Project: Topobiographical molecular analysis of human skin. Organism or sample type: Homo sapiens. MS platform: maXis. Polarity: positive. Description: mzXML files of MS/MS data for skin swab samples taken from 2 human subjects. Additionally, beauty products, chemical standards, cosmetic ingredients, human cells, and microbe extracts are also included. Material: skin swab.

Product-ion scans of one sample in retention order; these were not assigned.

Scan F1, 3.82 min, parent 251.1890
mz_values: [111.0795, 120.1177, 123.1171, 135.1190, 137.1324, 147.1212, 155.0707, 167.1049, 175.1148, 184.1574, 190.0677, 193.1042, 198.0801, 205.1138, 208.0750, 209.1588, 227.0440, 228.0845, 233.1520, 244.0525, 249.1167, 249.1441]
intensity_values: [35, 25, 23, 22, 24, 25, 23, 23, 25, 30, 27, 24, 27, 25, 28, 26, 49, 29, 56, 23, 37, 100]

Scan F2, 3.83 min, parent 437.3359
mz_values: [111.0417, 164.9890, 185.0523, 186.1194, 187.0401, 235.0735, 239.1206, 240.0838, 244.0991, 251.1634, 272.1732, 275.1596, 296.1065, 308.1878, 316.1180, 317.0744, 351.1105, 411.1400, 432.1304, 435.2301, 435.2699, 437.3412]
intensity_values: [28, 39, 29, 33, 29, 28, 32, 28, 28, 28, 30, 32, 32, 29, 30, 30, 32, 30, 35, 96, 100, 44]

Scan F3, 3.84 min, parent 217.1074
mz_values: [97.0633, 102.0810, 109.1039, 111.1170, 115.0549, 117.0719, 122.0692, 124.1206, 128.0654, 135.1168, 141.0434, 153.1288, 154.1288, 156.1122, 163.1148, 171.0995, 174.0351, 174.0587, 189.0560, 194.9917, 201.1161, 202.1129]
intensity_values: [47, 51, 49, 47, 47, 60, 49, 49, 53, 82, 53, 100, 89, 51, 58, 51, 49, 49, 47, 67, 58, 49]

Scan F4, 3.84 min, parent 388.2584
mz_values: [93.0710, 105.0322, 131.0487, 135.0802, 149.0963, 151.1121, 153.1234, 165.1230, 171.1008, 195.1066, 217.1421, 231.1741, 245.1427, 249.1847, 250.1878, 251.1892, 267.1953, 268.2011, 342.2073, 355.2087, 371.2064, 373.2204]
intensity_values: [8, 16, 7, 8, 8, 24, 7, 10, 9, 10, 7, 21, 16, 69, 13, 9, 100, 17, 10, 11, 11, 10]

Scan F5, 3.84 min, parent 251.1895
mz_values: [105.0310, 127.0751, 127.1199, 133.9889, 149.0934, 160.0794, 161.0771, 165.0426, 173.0712, 173.1288, 186.8932, 206.8035, 215.0527, 222.0981, 230.1068, 230.1491, 231.1092, 232.1259, 233.1479, 240.1212, 249.1135, 249.1453]
intensity_values: [40, 26, 24, 22, 21, 28, 22, 23, 21, 20, 26, 27, 20, 20, 38, 22, 23, 22, 39, 22, 36, 100]

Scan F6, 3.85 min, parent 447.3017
mz_values: [159.0475, 167.0717, 173.0584, 189.0561, 190.0629, 205.0872, 217.0487, 242.0470, 249.0758, 251.1606, 251.2016, 252.2029, 269.2106, 270.2143, 271.0988, 322.0893, 331.1180, 332.1259, 383.1158, 385.1234, 430.2262, 431.2261]
intensity_values: [23, 22, 23, 21, 37, 24, 68, 22, 96, 78, 92, 35, 100, 23, 19, 19, 100, 33, 32, 34, 31, 22]

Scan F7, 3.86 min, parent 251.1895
mz_values: [98.1011, 105.0654, 137.0928, 145.0715, 155.1053, 174.1400, 184.1581, 185.1550, 190.8248, 193.1554, 195.0817, 208.0806, 211.1346, 217.0545, 222.1070, 222.1307, 225.0799, 231.1213, 233.1557, 239.0067, 249.1068, 249.1447]
intensity_values: [48, 45, 48, 43, 52, 48, 50, 55, 50, 45, 64, 59, 59, 55, 64, 48, 50, 52, 48, 45, 52, 100]

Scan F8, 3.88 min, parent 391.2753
mz_values: [131.0548, 131.0827, 135.1213, 151.1078, 157.0824, 169.1244, 171.1020, 198.1499, 203.1251, 213.1074, 217.1428, 227.1313, 230.0948, 231.1237, 235.2441, 245.1386, 291.1665, 355.2119, 356.2128, 373.2229, 374.2199, 389.1951]
intensity_values: [7, 7, 7, 7, 9, 8, 9, 6, 9, 14, 15, 22, 7, 20, 6, 8, 9, 24, 9, 100, 20, 9]

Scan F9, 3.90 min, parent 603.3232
mz_values: [115.0538, 125.0972, 131.0821, 143.1122, 161.0923, 165.0887, 243.1371, 261.1090, 261.8137, 262.1091, 263.1794, 285.1961, 348.8565, 363.2108, 365.1357, 365.1941, 365.2388, 366.1389, 367.1443, 401.1911, 431.1390, 514.2375]
intensity_values: [3, 4, 3, 4, 4, 4, 6, 21, 4, 10, 3, 3, 3, 5, 100, 5, 6, 36, 8, 3, 4, 5]

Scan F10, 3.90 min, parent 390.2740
mz_values: [105.0675, 116.0647, 121.0653, 132.9301, 135.1152, 137.0966, 148.0441, 153.1284, 180.0826, 209.1490, 215.1811, 215.2219, 233.1895, 251.2007, 252.2059, 269.2101, 270.2158, 335.2234, 339.1145, 372.2256, 373.2171, 388.1416]
intensity_values: [10, 9, 9, 11, 14, 11, 9, 9, 9, 9, 9, 9, 19, 100, 30, 85, 19, 13, 12, 11, 19, 14]

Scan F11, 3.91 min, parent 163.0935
mz_values: [95.0862, 105.0332, 106.0358, 116.9725, 119.0827, 125.9882, 127.0953, 131.0503, 133.0608, 135.0399, 141.9681, 145.1018, 146.0214, 147.1166, 152.0772]
intensity_values: [3, 100, 10, 3, 3, 3, 3, 3, 3, 2, 3, 5, 3, 4, 3]

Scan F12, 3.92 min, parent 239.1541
mz_values: [105.0331, 106.0372, 149.0934, 163.0753, 164.0784, 221.1067]
intensity_values: [32, 5, 2, 100, 12, 2]
